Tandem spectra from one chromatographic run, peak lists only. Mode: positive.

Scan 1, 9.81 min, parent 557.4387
strong (>30%): 557.4379
medium (5-30%): 147.0793 156.1447 215.1479 247.1688 257.2303 555.4266

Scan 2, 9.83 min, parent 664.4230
strong (>30%): 449.2889 664.4231
medium (5-30%): 216.1417 217.1449 218.1388 450.2903 475.3038 476.3073
weak (<5%): 451.2912

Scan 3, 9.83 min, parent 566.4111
strong (>30%): 119.0853 133.1004 145.1015 169.1008 173.1313 175.1479 183.1171 199.1473 217.1597 566.4103

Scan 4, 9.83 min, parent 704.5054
strong (>30%): 216.1422 704.5103
medium (5-30%): 131.0709 163.1117 175.0964 217.1446 219.1741 233.1914 249.1489 688.4282

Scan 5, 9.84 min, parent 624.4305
strong (>30%): 622.0287 624.4338
medium (5-30%): 273.1847 317.2116 329.2111 331.9529 393.9689 415.9761 540.0063 622.3772

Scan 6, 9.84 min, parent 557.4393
strong (>30%): 557.4381
weak (<5%): 109.0992 149.1209 157.0986 173.0961 229.1575 275.1999 540.4469 554.4030

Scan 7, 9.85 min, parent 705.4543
strong (>30%): 216.1414
medium (5-30%): 131.0691 175.0960 217.1444 219.1743 285.1694 493.3130 519.3261 688.4251 703.5297

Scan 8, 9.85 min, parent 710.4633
strong (>30%): 493.3139 537.2825 708.4495 710.4662
medium (5-30%): 116.0528 494.3158 519.3277 520.3262 538.2902 690.4235

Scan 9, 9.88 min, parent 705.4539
strong (>30%): 216.1417
medium (5-30%): 172.1169 217.1447 218.1388 493.3149 688.4224 703.5333 705.4554
weak (<5%): 175.0964 519.3303

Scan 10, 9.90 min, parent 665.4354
strong (>30%): 665.4361
medium (5-30%): 449.2858 475.3042 663.4103
weak (<5%): 119.0839 216.1416 217.1449 218.1361 450.2914 476.3073

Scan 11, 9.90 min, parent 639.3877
strong (>30%): 639.3841
medium (5-30%): 109.1021 169.1022 199.1513 216.1392 583.3403 636.3696 637.3002 637.3824 637.4362

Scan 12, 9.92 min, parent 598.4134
strong (>30%): 216.1415
medium (5-30%): 160.0754 169.1030 186.1057 217.1441 218.1384 253.1212
weak (<5%): 105.0737 293.2082 517.3911

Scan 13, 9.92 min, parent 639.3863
strong (>30%): 639.3865
medium (5-30%): 109.1019 159.0835 185.1347 263.1805 268.1151 636.3698 637.2953 637.3805 637.4363

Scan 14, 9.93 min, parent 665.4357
strong (>30%): 449.2868 665.4332
medium (5-30%): 133.0997 310.1671 450.2890 475.3014 493.2600 494.2599 621.4158 663.4059

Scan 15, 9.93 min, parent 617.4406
strong (>30%): 216.1419
medium (5-30%): 217.1449 218.1370 405.2612 431.2775 615.3654
weak (<5%): 406.2630

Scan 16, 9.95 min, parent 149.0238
strong (>30%): 149.0229
medium (5-30%): 121.0300

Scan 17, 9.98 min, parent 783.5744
strong (>30%): 393.2982 394.3007 413.2668
medium (5-30%): 301.1412 414.2695

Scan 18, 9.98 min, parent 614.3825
strong (>30%): 216.1432 263.0535 319.0095 344.9901 614.3800
medium (5-30%): 149.0205 291.0910 428.7452 457.1138 569.2375

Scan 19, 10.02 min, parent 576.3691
strong (>30%): 361.2346 576.3694
medium (5-30%): 216.1413 218.1389 362.2387 387.2500
weak (<5%): 211.1007 212.1046 249.1081 388.2528

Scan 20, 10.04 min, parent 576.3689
strong (>30%): 361.2352 576.3681
medium (5-30%): 217.1426 362.2422 387.2502 388.2534 503.2419 535.2708 551.2645
weak (<5%): 216.1383

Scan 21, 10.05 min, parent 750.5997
strong (>30%): 413.2666
medium (5-30%): 301.1407 414.2692
weak (<5%): 189.0155

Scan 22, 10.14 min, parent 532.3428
strong (>30%): 532.3429
medium (5-30%): 216.1397 317.2114 318.2124 343.2220
weak (<5%): 254.0943 307.9733 530.3830 530.4232

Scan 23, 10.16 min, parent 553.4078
strong (>30%): 553.4064
medium (5-30%): 129.0551 213.1094 299.2220 413.2631 537.3907 551.6356
weak (<5%): 266.1814

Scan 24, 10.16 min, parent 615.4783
strong (>30%): 615.4796
medium (5-30%): 173.0942 216.1424 313.1763 613.4456
weak (<5%): 159.1159 160.0860 177.1276 357.2235 447.2540

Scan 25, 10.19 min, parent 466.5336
strong (>30%): 466.5349
medium (5-30%): 464.2071

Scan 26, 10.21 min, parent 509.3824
strong (>30%): 509.3815
weak (<5%): 507.3523 507.4379

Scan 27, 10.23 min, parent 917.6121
strong (>30%): 315.1938 333.2047 625.4095 917.6123
medium (5-30%): 275.2011 316.1985 334.2064 607.4003 608.4001 626.4128

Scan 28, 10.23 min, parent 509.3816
strong (>30%): 509.3817
medium (5-30%): 239.1452 491.4297 507.3935
weak (<5%): 507.4377

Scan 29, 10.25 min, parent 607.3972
strong (>30%): 607.3965
medium (5-30%): 186.1134 246.1320 315.1926 547.2711 569.4153 570.4150 604.3763 605.3594 605.4392

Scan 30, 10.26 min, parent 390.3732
strong (>30%): 149.0237 390.3725
medium (5-30%): 130.1594 150.0264 167.0349

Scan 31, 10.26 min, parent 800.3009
strong (>30%): 413.2672
medium (5-30%): 301.1409 412.3559 414.2695

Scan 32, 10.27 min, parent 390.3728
strong (>30%): 149.0238
medium (5-30%): 150.0264 167.0341 390.3722

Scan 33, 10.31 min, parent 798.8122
strong (>30%): 413.2652 795.5071 796.5083
medium (5-30%): 173.1170 233.1739 389.2506 482.3178 549.3525 665.4511 723.4848

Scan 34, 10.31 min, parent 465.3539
strong (>30%): 465.3543
medium (5-30%): 214.2488 447.4060 463.3461 463.3803

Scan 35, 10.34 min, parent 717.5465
strong (>30%): 717.5455
medium (5-30%): 115.0760 157.1006 173.1164 216.1422 591.3732 679.4590 714.3708 715.5198 715.5831

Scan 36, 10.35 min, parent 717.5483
strong (>30%): 717.5468
medium (5-30%): 155.1052 179.1111 237.1569 317.2015 381.3318 382.3353 593.3887 665.4462 679.4611

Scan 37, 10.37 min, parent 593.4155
strong (>30%): 593.4166
medium (5-30%): 185.0924 315.1946 503.2449 504.2462 591.4135
weak (<5%): 133.1023 157.0996 299.2032 317.2103

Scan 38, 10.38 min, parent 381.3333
strong (>30%): 381.3331
weak (<5%): 338.3405

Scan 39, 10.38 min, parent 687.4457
strong (>30%): 291.1576 687.4432
medium (5-30%): 173.1178 251.1642 273.1573 292.1612 419.2677 431.2006 460.2895 475.3025

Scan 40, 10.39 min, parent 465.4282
strong (>30%): 465.4264
weak (<5%): 376.1662 393.1339 400.2712 435.2324

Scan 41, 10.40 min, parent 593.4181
strong (>30%): 593.4150
medium (5-30%): 172.0978 254.1008 314.2118 315.1928 316.2010 503.2480 549.2844 550.2873 591.4128

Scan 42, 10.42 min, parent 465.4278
strong (>30%): 465.4290
medium (5-30%): 242.2809 462.3700
weak (<5%): 105.0739 169.0822

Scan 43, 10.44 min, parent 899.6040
strong (>30%): 161.1162 607.3994 899.6001
medium (5-30%): 115.0748 219.1586 275.2002 313.1973 608.4054 637.4122 665.4610

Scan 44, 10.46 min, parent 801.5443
strong (>30%): 413.2661
medium (5-30%): 175.1308 414.2709 482.8128 488.3139 549.3619 665.4458 795.5385 798.5406 799.5306

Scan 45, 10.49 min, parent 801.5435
strong (>30%): 413.2646 414.2697
medium (5-30%): 563.3723 607.4058 665.4468 723.4854 781.5336 797.5203 798.5156 801.5378

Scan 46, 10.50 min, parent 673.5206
strong (>30%): 338.3418 671.4823 673.5208
medium (5-30%): 109.1005 172.0989 173.1228 209.1312 254.1012 339.3461 389.2482

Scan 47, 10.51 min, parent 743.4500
strong (>30%): 743.4479
medium (5-30%): 101.0594 115.0739 277.1978 475.3216 491.3165 709.4762 723.4872 741.5724
weak (<5%): 227.0846

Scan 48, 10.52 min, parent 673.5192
strong (>30%): 338.3398 671.4845 673.5225
medium (5-30%): 173.1193 175.1304 299.1998 371.2425 393.2638 447.2720 503.3134

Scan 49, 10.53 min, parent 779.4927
strong (>30%): 779.4928
medium (5-30%): 161.1154 173.1186 219.1579 441.2938 607.4056 665.4415 724.4261 777.4149
weak (<5%): 606.3840

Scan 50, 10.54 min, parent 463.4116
strong (>30%): 463.4111
medium (5-30%): 213.1252
weak (<5%): 461.3618

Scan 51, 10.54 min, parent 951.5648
strong (>30%): 951.5643
medium (5-30%): 275.1990 467.2597 468.2632 507.2908 653.3517 654.3521 693.3756 948.6138 949.6075

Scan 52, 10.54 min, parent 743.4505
strong (>30%): 743.4543
medium (5-30%): 173.1157 175.1332 321.1676 324.7267 453.2977 569.3746 570.3694 607.4039 710.4735

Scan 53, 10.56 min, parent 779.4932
strong (>30%): 779.4942
medium (5-30%): 115.0718 161.1162 175.1287 219.1608 433.2746 441.2944 680.4529 723.4247 777.6075

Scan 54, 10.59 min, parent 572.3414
strong (>30%): 572.3420
medium (5-30%): 153.0516 196.1153 244.0851 260.0746 313.2702 316.1946 569.4138 570.3396 570.4240

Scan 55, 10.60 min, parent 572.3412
strong (>30%): 572.3424
medium (5-30%): 173.1301 196.1104 215.1236 243.0704 299.2174 313.2717 315.1953 400.2197 569.4260

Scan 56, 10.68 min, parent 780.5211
strong (>30%): 486.2996 487.3048 780.5215
medium (5-30%): 115.0746 156.1374 488.3054 491.3209 610.3707 776.5898 778.5636

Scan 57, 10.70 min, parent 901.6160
strong (>30%): 315.1934 901.6155
medium (5-30%): 275.2016 316.1973 317.2066 333.2017 607.3987 608.4027 609.4129 899.5970

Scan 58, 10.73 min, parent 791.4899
strong (>30%): 791.4897
medium (5-30%): 117.0905 233.1741 505.3315 607.4001 665.4503 723.4897 737.4969 781.5278 782.5405

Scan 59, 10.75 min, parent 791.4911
strong (>30%): 791.4904
medium (5-30%): 113.0574 157.1033 175.1334 233.1745 549.3593 621.4205 723.4817 737.5068 781.5259

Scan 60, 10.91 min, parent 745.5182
strong (>30%): 745.5208
medium (5-30%): 417.2603 432.2719 433.2785 526.3364 540.3582 563.3709 665.4482 743.4564 743.5018

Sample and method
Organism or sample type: Cyanobacteria
MS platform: maXis
Data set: Cyanobacteria Plate 32 33 34
